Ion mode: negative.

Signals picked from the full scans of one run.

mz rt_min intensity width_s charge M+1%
219.830 7.96 8.1e0 14 - -
401.807 7.97 1.0e1 11 - -
201.156 7.97 5.1e0 10 - -
741.361 7.97 4.1e0 7 - -
246.936 7.99 1.3e1 9 - -
220.830 7.99 9.1e0 10 - -
103.919 8.01 6.1e0 7 - -
137.006 8.03 1.2e1 7 - -
457.800 8.03 7.1e0 12 - -
112.985 8.03 5.4e0 11 - -
306.787 8.04 1.2e1 9 - -
192.887 8.04 8.1e0 12 - -
145.898 8.06 1.5e1 14 - -
117.929 8.06 1.5e1 19 - -
316.874 8.06 1.2e1 9 - -
144.923 8.06 9.5e0 8 - -
492.732 8.06 9.1e0 8 - -
891.503 8.06 5.1e0 7 - -
308.785 8.08 1.1e1 7 - -
117.925 8.08 8.6e0 13 - -
176.863 8.08 6.9e0 6 - -
129.937 8.08 5.1e0 9 - -
240.872 8.09 8.1e0 13 - -
363.745 8.09 7.1e0 10 - -
499.251 8.13 1.5e1 7 - -
262.821 8.13 1.3e1 7 - -
263.166 8.13 7.1e0 9 - -
233.825 8.13 7.1e0 14 - -
724.609 8.13 4.1e0 9 - -
259.818 8.15 1.1e1 8 - -
642.668 8.15 4.1e0 10 - -
631.305 8.15 4.1e0 10 - -
148.901 8.16 1.7e1 21 - -
429.806 8.16 1.3e1 18 - -
299.784 8.16 9.1e0 4 - -
103.922 8.16 6.1e0 6 - -
145.903 8.18 1.4e1 11 - -
174.867 8.18 1.4e1 6 - -
189.893 8.18 9.1e0 15 - -
751.354 8.18 5.1e0 8 - -
270.870 8.21 1.7e1 20 - -
230.829 8.21 5.1e0 8 - -
112.988 8.23 6.1e0 12 - -
538.725 8.23 5.1e0 7 - -
180.872 8.25 5.1e0 10 - -
260.819 8.26 1.7e1 14 - -
102.951 8.28 1.2e1 14 - -
248.941 8.28 1.1e1 6 - -
300.802 8.28 8.6e0 12 - -
401.800 8.30 1.1e1 13 - -
146.938 8.30 1.1e1 11 - -
154.945 8.30 8.1e0 4 - -
609.654 8.30 6.1e0 7 - -
949.433 8.32 3.8e0 8 - -
488.260 8.33 1.0e1 6 - -
190.925 8.33 6.4e0 15 - -
905.426 8.33 6.1e0 7 - -
117.932 8.35 1.2e1 11 - -
104.931 8.37 3.0e0 8 - -
578.316 8.43 1.6e1 6 - -
322.204 8.45 1.1e1 7 - -
256.826 8.45 1.0e1 9 - -
543.743 8.45 6.1e0 8 - -
239.058 8.47 9.1e0 7 - -
754.419 8.47 3.0e0 8 - -
559.693 8.47 3.0e0 8 - -
142.901 8.49 1.5e1 13 - -
186.889 8.49 1.0e1 15 - -
261.822 8.49 8.1e0 13 - -
246.935 8.50 1.2e1 15 - -
240.876 8.50 1.1e1 11 - -
190.891 8.52 1.6e1 42 - -
220.827 8.52 1.2e1 6 - -
112.984 8.52 8.1e0 19 - -
192.888 8.52 8.1e0 11 - -
430.794 8.54 5.1e0 8 - -
490.800 8.54 3.0e0 8 - -
247.943 8.55 8.4e0 8 - -
190.931 8.55 7.1e0 6 - -
521.289 8.55 5.1e0 7 - -
117.928 8.57 1.7e1 13 - -
102.934 8.57 1.0e1 15 - -
301.789 8.57 9.1e0 14 - -
262.826 8.59 1.0e1 7 - -
187.946 8.59 5.1e0 8 - -
260.818 8.60 8.1e0 9 - -
237.873 8.60 5.1e0 11 - -
492.284 8.62 8.1e0 5 - -
312.780 8.64 5.1e0 10 - -
140.900 8.66 1.7e1 17 - -
296.798 8.66 7.1e0 8 - -
118.926 8.66 5.1e0 6 - -
1114.361 8.66 3.0e0 8 - -
270.867 8.67 1.4e1 11 - -
189.884 8.67 8.1e0 12 - -
320.754 8.67 7.7e0 8 - -
103.925 8.67 5.1e0 8 - -
319.748 8.67 5.1e0 7 - -
316.874 8.69 9.1e0 9 - -
362.741 8.69 4.9e0 5 - -
250.945 8.71 1.4e1 21 - -
972.433 8.72 1.3e1 9 - -
429.810 8.72 9.1e0 11 - -
845.391 8.72 9.1e0 9 - -
304.795 8.74 1.5e1 6 - -
246.939 8.74 1.1e1 16 - -
178.847 8.74 1.0e1 11 - -
301.798 8.76 8.1e0 10 - -
142.897 8.77 1.6e1 17 - -
176.860 8.77 1.2e1 7 - -
342.854 8.77 8.1e0 12 - -
145.903 8.83 1.4e1 8 - -
146.936 8.83 1.4e1 15 - -
184.894 8.84 1.1e1 20 - -
217.828 8.88 7.6e0 7 - -
189.893 8.88 6.1e0 6 - -
302.785 8.89 1.3e1 11 - -
305.788 8.89 9.1e0 9 - -
176.854 8.89 8.0e0 10 - -
890.421 8.91 1.5e1 10 - -
187.887 8.91 1.1e1 6 - -
965.390 8.93 6.1e0 8 - -
145.897 8.94 1.5e1 12 - -
250.941 8.94 1.0e1 7 - -
217.836 8.94 7.4e0 13 - -
429.807 8.96 1.1e1 7 - -
178.855 8.98 8.2e0 24 - -
142.902 9.00 1.2e1 12 - -
262.823 9.00 1.0e1 18 - -
187.939 9.00 6.1e0 8 - -
103.924 9.01 5.1e0 14 - -
246.934 9.03 1.0e1 15 - -
781.920 9.05 1.0e1 10 - -
215.164 9.05 9.1e0 6 - -
641.017 9.05 9.1e0 9 - -
114.936 9.05 7.1e0 10 - -
344.870 9.06 1.5e1 4 - -
699.328 9.06 1.5e1 18 - -
146.940 9.06 1.3e1 14 - -
706.957 9.06 7.1e0 8 - -
647.340 9.08 1.6e1 5 - -
639.019 9.08 1.6e1 9 - -
626.982 9.08 1.5e1 6 - -
368.982 9.08 1.0e1 10 - -
669.978 9.08 7.1e0 10 - -
780.929 9.11 1.4e1 11 - -
578.318 9.11 1.2e1 9 - -
184.891 9.11 1.2e1 9 - -
787.435 9.11 7.3e0 6 - -
316.870 9.13 1.0e1 10 - -
145.902 9.15 1.1e1 7 - -
429.797 9.15 8.3e0 8 - -
306.780 9.15 8.2e0 13 - -
260.821 9.15 8.1e0 5 - -
102.934 9.18 1.2e1 16 - -
188.888 9.18 9.9e0 19 - -
917.435 9.18 5.1e0 12 - -
261.825 9.20 7.5e0 8 - -
475.815 9.20 6.1e0 7 - -
246.941 9.22 1.5e1 7 - -
189.891 9.22 7.2e0 7 - -
238.865 9.22 6.5e0 9 - -
104.931 9.22 5.1e0 7 - -
931.490 9.22 4.1e0 4 - -
142.896 9.23 1.6e1 14 - -
144.923 9.25 1.3e1 15 - -
176.861 9.27 1.3e1 15 - -
188.884 9.27 1.0e1 15 - -
217.830 9.27 7.1e0 11 - -
785.409 9.28 7.1e0 5 - -
368.979 9.30 1.4e1 9 - -
117.930 9.32 1.6e1 16 - -
270.870 9.32 1.5e1 6 - -
693.348 9.32 1.3e1 5 - -
260.823 9.32 9.8e0 10 - -
741.447 9.34 5.1e0 8 - -
368.973 9.35 1.4e1 14 - -
401.814 9.35 1.2e1 8 - -
220.835 9.35 9.7e0 9 - -
140.903 9.37 1.7e1 8 - -
187.891 9.37 1.3e1 11 - -
174.863 9.37 1.3e1 29 - -
447.815 9.37 5.1e0 6 - -
112.987 9.39 1.1e1 31 - -
270.864 9.39 1.0e1 7 - -
300.871 9.39 6.1e0 11 - -
257.831 9.39 5.1e0 8 - -
248.935 9.40 9.1e0 9 - -
340.867 9.40 6.1e0 4 - -
184.894 9.42 7.5e0 4 - -
826.458 9.42 3.0e0 11 - -
304.783 9.44 1.0e1 12 - -
843.465 9.44 7.1e0 11 - -
308.788 9.45 8.5e0 14 - -
246.943 9.45 7.1e0 7 - -
118.927 9.47 6.1e0 10 - -
101.937 9.49 5.8e0 13 - -
144.925 9.51 1.0e1 8 - -
877.474 9.51 1.0e1 7 - -
305.785 9.51 9.1e0 8 - -
